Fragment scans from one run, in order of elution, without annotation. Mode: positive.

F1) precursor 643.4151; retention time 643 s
mz,intensity
90.9764,57
129.9866,79
158.9655,68
197.9782,42
200.9555,42
216.9230,82
226.9531,173
243.9449,44
265.9633,76
304.9760,85
463.3017,146
464.3036,53
575.4287,999
576.4308,325

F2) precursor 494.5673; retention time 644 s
mz,intensity
90.9773,94
158.9650,148
226.9521,103
242.2823,11
270.3151,12
494.5677,999

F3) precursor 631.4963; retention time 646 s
mz,intensity
90.9766,67
158.9641,225
226.9524,346
362.1860,43
418.2515,229
419.2569,56
474.3136,820
475.3185,313
476.3221,51
530.3757,999
531.3016,39
531.3761,379
532.3856,60
586.4365,779
587.4365,190
628.7542,40
629.0994,72
629.4236,47
629.7527,39

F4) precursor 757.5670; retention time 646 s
mz,intensity
431.2543,22
432.2439,27
515.3921,61
645.4024,31
645.4387,75
646.4485,34
755.9038,24
757.5696,999

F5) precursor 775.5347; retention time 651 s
mz,intensity
158.9658,28
226.9512,161
227.9542,21
243.9391,21
265.9622,85
267.0876,34
285.0968,67
286.1048,24
663.4037,31
772.5622,32
773.5239,23
773.5764,22
775.5328,999

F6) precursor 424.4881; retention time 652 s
mz,intensity
90.9787,37
172.1710,29
184.8902,29
200.2020,84
228.2399,36
256.2654,40
424.4869,999

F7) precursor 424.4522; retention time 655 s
mz,intensity
82.9422,5
88.0768,19
158.9676,8
172.1716,27
200.2020,119
201.2074,15
226.9518,5
228.2325,35
229.2317,7
242.2880,6
256.2617,45
257.2686,10
284.2937,18
298.3072,6
312.3229,8
422.4360,6
424.4521,999

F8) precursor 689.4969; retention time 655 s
mz,intensity
90.9754,14
158.9649,93
216.9225,70
218.9221,12
226.9521,168
265.9637,38
352.8954,24
353.1244,16
465.2417,45
466.2484,12
577.3701,158
578.3773,66
579.3779,19
686.4420,14
689.4957,999

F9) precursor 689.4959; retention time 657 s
mz,intensity
90.9756,11
158.9642,31
216.9228,36
226.9513,98
265.9653,20
352.8962,12
353.1222,10
362.9266,11
420.8819,9
465.2457,37
466.2494,11
467.2572,9
577.2866,10
577.3698,207
578.3771,51
579.3831,23
580.3922,10
687.4873,13
689.4979,999

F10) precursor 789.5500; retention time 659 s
mz,intensity
158.9660,27
207.1028,14
216.9242,16
226.9525,127
235.0995,14
242.9257,11
243.9427,20
251.0922,16
261.0777,13
265.9620,16
279.0889,68
280.0927,14
297.0954,68
298.1012,12
353.1638,19
362.9265,40
379.9213,11
430.9088,15
447.8997,13
505.2799,15
617.4046,29
674.4626,19
677.4254,41
678.4333,22
729.5309,72
730.5312,41
731.5419,9
776.7289,15
785.5631,13
785.9158,9
786.0588,25
786.3419,9
786.5849,144
787.0581,14
787.5931,81
789.5511,999

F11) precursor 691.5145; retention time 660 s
mz,intensity
90.9769,15
158.9648,38
197.9784,6
200.9560,7
216.9246,57
218.9234,6
226.9524,102
265.9657,22
294.9386,6
352.8963,10
354.8961,8
449.2538,7
465.2484,26
466.2455,6
467.2600,27
468.2614,6
577.3730,77
578.3807,29
579.3868,105
580.3947,39
581.3972,7
689.3760,11
689.4968,393
691.5114,999

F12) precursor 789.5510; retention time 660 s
mz,intensity
90.9785,8
158.9648,16
207.1020,18
216.9246,14
226.9516,83
227.9560,9
233.0788,10
235.0982,19
243.9423,16
251.0929,15
261.0772,10
265.9636,9
279.0887,73
280.0890,10
297.0987,93
298.1034,19
352.9005,11
353.1632,13
362.9238,19
430.9084,10
447.9055,9
617.4061,33
618.4054,12
619.4178,8
674.4623,16
677.4260,39
679.4392,8
729.5297,67
730.5329,29
731.5342,8
785.5601,11
786.0532,20
786.5843,110
787.0546,8
787.5906,90
789.5496,999

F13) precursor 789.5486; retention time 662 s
mz,intensity
158.9655,18
207.1027,25
217.0868,10
226.9525,71
233.0836,9
235.0963,14
243.9419,19
251.0913,12
261.0771,16
265.9640,11
279.0875,126
280.0886,15
297.0984,95
298.1019,9
353.1607,19
362.9282,9
430.9215,7
447.8993,7
505.2834,10
617.4061,33
618.4133,21
673.4567,7
674.4622,12
675.4666,7
677.4258,38
678.4296,16
729.5289,84
730.5303,51
731.5247,12
785.5610,8
785.7351,13
786.0576,26
786.5849,150
787.0461,7
787.5866,81
789.5494,999

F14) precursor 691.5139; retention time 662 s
mz,intensity
90.9792,9
129.9887,11
158.9644,32
200.9568,6
216.9248,33
218.9221,18
226.9520,100
265.9667,16
352.8986,14
353.1253,11
362.9217,6
447.2363,8
465.2481,40
466.2400,9
467.2623,20
577.2941,5
577.3737,132
578.3759,40
579.3879,121
580.3880,34
581.3977,12
689.4983,533
691.5118,999

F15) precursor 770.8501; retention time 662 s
mz,intensity
90.9777,43
129.9855,15
158.9649,152
197.9795,17
226.9158,27
226.9525,999
227.9545,25
265.9613,58
294.9403,90
335.2219,19
362.9264,214
363.9339,14
430.9148,137
498.9044,34
751.5058,14
767.5258,26
767.7148,34
767.9287,21
768.1182,15
768.3319,17

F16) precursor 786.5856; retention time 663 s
mz,intensity
90.9794,40
129.9894,46
158.9650,120
187.0778,33
189.0933,43
205.0914,37
207.1018,185
217.0845,62
226.9541,430
233.0808,176
235.0966,108
243.9442,69
251.0918,135
261.0778,152
265.9642,66
279.0869,835
280.0894,72
294.9388,43
297.0972,639
298.1009,108
335.1498,32
353.1607,164
362.9317,35
430.9179,59
505.2761,73
617.4016,185
618.4092,77
672.4424,43
673.4563,55
674.4518,51
677.4272,215
678.4263,104
729.5299,568
730.5323,161
784.5725,248
786.5836,999

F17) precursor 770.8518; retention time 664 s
mz,intensity
90.9775,76
129.9862,35
158.9651,154
197.9744,14
226.9523,999
227.9577,34
228.9586,21
265.9618,111
294.9378,70
362.9266,211
363.9340,14
430.9129,163
498.9033,22
767.7224,22
767.9244,30
768.0980,16

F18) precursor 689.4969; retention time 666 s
mz,intensity
158.9646,44
200.9527,14
216.9251,82
226.9523,178
265.9634,45
352.8968,23
420.8829,15
465.2520,62
466.2506,30
577.3713,240
578.3737,65
579.3888,57
580.3880,14
633.4376,13
686.4358,20
689.4974,999

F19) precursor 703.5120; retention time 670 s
mz,intensity
90.9770,7
158.9645,31
226.9519,141
245.1213,5
286.1437,13
294.9397,10
304.1548,12
322.1658,14
350.1612,10
362.9276,21
430.9146,6
434.2903,9
461.2545,7
462.2891,10
463.2915,5
479.2639,37
480.2670,13
591.3880,141
592.3896,51
593.3972,11
703.5120,999

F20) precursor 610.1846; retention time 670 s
mz,intensity
73.0473,109
90.9775,54
91.0582,75
129.9884,57
147.0638,46
149.0452,186
167.0565,293
200.9530,116
221.0858,143
222.0863,48
225.0416,64
226.9527,104
239.0955,555
240.0957,142
267.0012,56
281.0509,73
285.0101,390
286.0108,102
287.0120,47
299.0628,441
300.0630,155
301.0596,87
303.0229,54
344.9741,55
355.0712,999
356.0704,257
357.0679,236
358.0691,53
359.0312,56
371.1016,48
373.0826,70
400.9867,92
415.0392,130
418.9954,145
419.9958,74
489.0592,50

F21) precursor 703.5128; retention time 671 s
mz,intensity
90.9776,6
158.9654,21
226.9522,75
286.1448,8
304.1540,8
322.1650,11
350.1612,10
362.9282,9
434.2888,7
461.2538,7
462.2843,8
479.2626,39
480.2659,9
591.3878,146
592.3911,53
593.3931,8
703.5126,999

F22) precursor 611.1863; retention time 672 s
mz,intensity
73.0424,41
90.9781,105
91.0587,85
129.9886,93
147.0655,45
149.0453,211
167.0567,109
200.9532,218
216.9288,41
221.0843,133
225.0443,61
226.9524,152
239.0952,458
240.0954,114
241.0899,61
265.9586,47
270.9795,67
281.0511,103
285.0108,472
286.0114,51
299.0617,492
300.0661,130
301.0563,40
303.0224,40
344.9696,72
355.0710,999
356.0726,497
357.0721,166
359.0587,46
400.9889,64
415.0365,97
416.0421,51
417.0342,63
419.0000,180
420.9927,49
489.0388,41

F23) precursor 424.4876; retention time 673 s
mz,intensity
90.9778,32
198.2223,27
202.2165,24
226.2560,37
228.2374,28
228.2671,21
254.2853,44
255.2916,28
256.3000,20
408.4608,40
424.4893,999

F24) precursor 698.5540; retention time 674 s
mz,intensity
90.9767,95
158.9644,188
163.0752,40
181.0495,103
182.0534,23
207.0682,29
209.0834,87
226.9519,999
227.9595,21
235.0592,72
253.0717,355
254.0758,54
294.9420,53
309.1317,41
327.1475,48
362.9264,133
367.1378,19
430.9169,60
461.2558,47
479.2589,165
591.3865,804
592.3828,55
647.4606,28

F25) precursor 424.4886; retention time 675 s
mz,intensity
90.9762,27
198.2258,33
200.2038,34
226.2529,23
228.2289,25
230.2460,23
254.2840,52
256.2623,46
408.4580,71
409.4610,27
424.4895,999

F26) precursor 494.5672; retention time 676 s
mz,intensity
90.9775,62
158.9653,111
226.9537,47
242.2837,14
270.3180,16
494.5673,999

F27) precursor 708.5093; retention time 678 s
mz,intensity
90.9768,43
129.9884,183
158.9649,102
197.9728,51
216.9229,53
226.9544,215
265.9650,204
439.2048,77
440.2049,60
495.2666,634
496.2714,199
497.2784,32
551.3281,851
552.3273,294
553.3337,34
593.3902,61
607.3922,990
608.3952,443
609.3987,78
663.3647,44
663.4544,999
664.4578,606
665.4657,114
704.5216,68
705.5199,425
706.5251,115

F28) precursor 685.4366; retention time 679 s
mz,intensity
685.4368,999

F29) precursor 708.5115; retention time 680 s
mz,intensity
90.9787,16
129.9881,39
158.9655,28
197.9745,17
226.9549,60
228.9586,11
265.9637,23
439.2040,78
440.2091,23
495.1451,11
495.2665,579
496.1914,11
496.2686,191
497.2725,30
551.2493,26
551.3290,899
552.2442,13
552.3326,297
553.3392,64
607.2640,14
607.3917,999
608.3196,22
608.3959,436
609.3976,73
663.4544,937
664.4564,437
665.4618,77
666.4534,14
704.5153,12
705.5173,46
708.5144,24

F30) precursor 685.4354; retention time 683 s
mz,intensity
685.4359,999

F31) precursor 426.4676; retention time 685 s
mz,intensity
71.0869,31
90.9769,212
158.9640,223
184.8890,30
198.2226,132
199.2261,35
200.2400,32
202.2168,36
226.2498,48
226.9507,108
240.2651,29
254.2834,115
255.2878,34
258.2816,28
282.3160,39
408.4570,60
409.4666,28
424.4142,32
424.4884,999
426.4670,881

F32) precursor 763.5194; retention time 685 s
mz,intensity
90.9750,77
101.0714,755
102.0745,108
158.9634,263
200.9545,64
216.9235,344
218.9191,150
226.9526,999
265.9618,118
352.8981,106
362.9254,129
420.8871,91
747.6956,66
761.5266,117

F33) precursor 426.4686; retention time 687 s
mz,intensity
90.9768,152
158.9659,165
198.2213,69
202.2198,37
226.2542,63
226.9531,69
254.2835,64
255.2854,18
258.2776,27
282.3116,17
408.4585,49
424.4888,999
426.4689,727

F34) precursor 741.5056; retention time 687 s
mz,intensity
129.9881,42
158.9659,45
197.9744,22
226.9516,148
265.9631,199
266.9673,25
294.9391,18
333.9559,11
362.9295,21
401.9403,32
430.9142,9
469.9225,15
738.2988,18
738.5081,24
738.7090,18
738.9050,31
739.1113,16
739.2953,13
741.5063,999

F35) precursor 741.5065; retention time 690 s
mz,intensity
90.9775,8
129.9883,17
158.9644,26
197.9756,14
200.9526,13
226.9521,124
227.9537,5
243.9392,6
265.9636,132
266.9663,6
294.9355,6
362.9263,17
401.9396,23
430.9098,8
469.9258,9
738.2906,7
738.5062,19
738.7057,18
738.8965,23
739.1053,7
739.2952,8
741.5070,999

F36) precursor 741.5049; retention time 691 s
mz,intensity
90.9774,21
129.9881,36
158.9634,31
197.9771,16
198.9584,7
200.9543,14
226.9510,153
227.9566,7
243.9408,8
265.9637,148
266.9672,7
294.9370,8
304.9769,6
333.9529,7
336.9300,8
362.9238,14
391.2852,8
401.9384,24
430.9158,7
469.9259,9
738.3078,8
738.5059,19
738.7035,24
738.9022,17
739.1034,10
739.3040,10
741.5066,999

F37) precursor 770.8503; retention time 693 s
mz,intensity
90.9777,66
129.9890,16
158.9346,11
158.9636,196
226.9520,999
227.9567,43
228.9559,21
265.9634,84
294.9395,93
362.9263,211
363.9286,22
401.9385,13
430.9158,175
431.9185,14
498.9025,33
566.8890,20
756.1035,15
758.5150,13
767.7128,29
767.9243,19
768.1389,20
768.3177,25
768.5292,14

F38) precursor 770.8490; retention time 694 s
mz,intensity
90.9766,57
129.9881,23
158.9653,150
226.9526,999
227.9557,61
265.9619,63
294.9393,104
362.9275,255
363.9273,12
430.9151,132
431.9236,12
498.9065,37
566.8895,14
756.2991,13
767.7258,16
767.9211,29
768.1236,20
768.3340,25
768.5314,15

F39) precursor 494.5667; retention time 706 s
mz,intensity
90.9768,58
158.9648,124
226.9523,79
242.2844,13
270.3143,16
271.3242,6
494.5676,999

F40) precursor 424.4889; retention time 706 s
mz,intensity
90.9773,35
158.9654,50
198.2218,51
408.4488,41
424.4890,999

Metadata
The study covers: Mus musculus, Trypanosoma cruzi
Mass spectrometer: impact
Study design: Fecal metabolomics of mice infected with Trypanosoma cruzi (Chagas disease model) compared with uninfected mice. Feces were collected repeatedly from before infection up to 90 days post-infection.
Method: LC-MS C18 positive ESI, maXis Impact
Keywords: Chagas, fecal, Trypanosoma cruzi
Repository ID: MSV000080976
